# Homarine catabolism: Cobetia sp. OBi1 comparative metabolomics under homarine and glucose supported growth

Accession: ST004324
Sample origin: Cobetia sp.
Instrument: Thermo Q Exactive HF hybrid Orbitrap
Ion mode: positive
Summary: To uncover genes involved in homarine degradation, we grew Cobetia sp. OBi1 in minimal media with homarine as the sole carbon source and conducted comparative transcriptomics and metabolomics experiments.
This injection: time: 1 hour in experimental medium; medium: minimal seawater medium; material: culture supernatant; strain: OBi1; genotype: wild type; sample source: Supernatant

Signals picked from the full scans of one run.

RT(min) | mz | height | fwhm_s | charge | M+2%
2.24 | 257.056 | 1.2e5 | 5 | - | -
2.24 | 224.129 | 1.2e5 | 5 | - | -
2.24 | 267.146 | 1.2e5 | 5 | - | -
2.24 | 281.056 | 1.2e5 | 4 | - | -
2.24 | 178.050 | 1.2e5 | 5 | - | -
2.24 | 103.087 | 1.1e5 | 7 | - | -
2.24 | 372.238 | 1.1e5 | 4 | - | -
2.24 | 136.100 | 1.1e5 | 5 | - | -
2.24 | 260.186 | 1.1e5 | 4 | - | -
2.24 | 227.139 | 1.0e5 | 5 | - | -
2.24 | 182.082 | 1.0e5 | 5 | - | -
2.24 | 290.208 | 1.0e5 | 6 | - | -
2.24 | 346.175 | 1.0e5 | 5 | - | -
2.24 | 244.155 | 9.7e4 | 42 | - | -
2.24 | 177.066 | 9.7e4 | 8 | - | -
2.24 | 139.087 | 9.5e4 | 14 | - | -
2.24 | 242.139 | 9.4e4 | 5 | - | -
2.24 | 203.046 | 9.4e4 | 5 | - | -
2.24 | 171.102 | 9.3e4 | 5 | - | -
2.24 | 122.061 | 9.2e4 | 12 | - | -
2.24 | 170.081 | 9.2e4 | 4 | - | -
2.24 | 228.124 | 8.8e4 | 5 | - | -
2.24 | 230.140 | 8.6e4 | 6 | - | -
2.24 | 246.170 | 8.0e4 | 7 | - | -
2.24 | 140.071 | 7.9e4 | 6 | - | -
2.24 | 224.082 | 7.9e4 | 14 | - | -
2.24 | 260.150 | 7.7e4 | 9 | - | -
2.24 | 207.041 | 7.7e4 | 8 | - | -
2.24 | 238.062 | 7.7e4 | 4 | - | -
2.24 | 206.082 | 7.4e4 | 5 | - | -
2.24 | 276.181 | 7.4e4 | 4 | - | -
2.24 | 120.056 | 7.2e4 | 12 | - | -
2.24 | 230.081 | 7.2e4 | 5 | - | -
2.24 | 245.150 | 7.2e4 | 5 | - | -
2.24 | 149.071 | 7.0e4 | 5 | - | -
2.24 | 225.124 | 6.9e4 | 5 | - | -
2.24 | 213.124 | 6.7e4 | 7 | - | -
2.24 | 211.108 | 6.6e4 | 14 | - | -
2.24 | 205.061 | 6.4e4 | 14 | - | -
2.24 | 106.066 | 6.4e4 | 6 | - | -
